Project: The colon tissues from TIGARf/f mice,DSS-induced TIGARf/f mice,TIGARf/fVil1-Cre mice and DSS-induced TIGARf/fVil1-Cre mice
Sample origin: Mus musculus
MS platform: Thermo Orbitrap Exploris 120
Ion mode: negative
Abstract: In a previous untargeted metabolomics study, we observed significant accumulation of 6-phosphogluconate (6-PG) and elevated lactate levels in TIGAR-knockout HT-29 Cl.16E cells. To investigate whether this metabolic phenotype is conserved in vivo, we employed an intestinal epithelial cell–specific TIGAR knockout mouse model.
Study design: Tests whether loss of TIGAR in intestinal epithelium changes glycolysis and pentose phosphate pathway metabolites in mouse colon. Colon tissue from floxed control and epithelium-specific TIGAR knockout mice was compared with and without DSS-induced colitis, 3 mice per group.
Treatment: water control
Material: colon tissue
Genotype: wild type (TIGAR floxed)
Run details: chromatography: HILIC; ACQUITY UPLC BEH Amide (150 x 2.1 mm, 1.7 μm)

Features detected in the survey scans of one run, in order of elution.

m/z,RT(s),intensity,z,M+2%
435.359,96,1.5e5,-,-
80.965,96,1.4e5,-,-
297.134,97,4.6e5,-,-
283.119,97,4.3e5,1,-
184.928,97,2.6e5,-,-
102.010,97,2.0e5,-,-
830.525,97,1.4e5,-,-
790.507,97,1.5e5,-,-
551.032,97,1.2e5,-,-
749.525,97,3.1e5,-,-
271.228,98,8.9e5,1,-
269.131,98,2.0e5,-,-
353.230,98,1.8e5,-,-
228.045,98,1.4e5,-,-
719.487,98,1.3e5,1,-
189.067,98,5.6e5,1,-
789.507,98,2.8e5,-,-
829.521,98,2.5e5,-,-
765.506,98,2.6e5,-,-
206.011,99,1.9e5,-,-
236.992,99,1.8e5,-,-
211.036,99,3.0e5,-,-
255.052,99,1.3e5,-,-
171.056,99,4.4e5,-,-
766.509,99,1.2e5,-,-
307.094,100,9.0e5,1,-
87.009,100,8.6e5,-,-
378.153,100,5.7e5,1,-
457.182,100,2.9e5,1,-
220.147,100,1.9e5,-,-
351.133,100,1.5e5,-,-
336.084,100,3.6e5,-,-
469.029,100,1.8e5,-,-
807.518,101,1.9e5,1,-
783.517,101,2.0e5,1,-
204.078,101,1.6e5,-,-
403.000,101,1.3e5,-,-
333.207,101,2.9e5,1,-
463.012,101,2.1e5,-,-
376.076,101,1.2e5,-,-
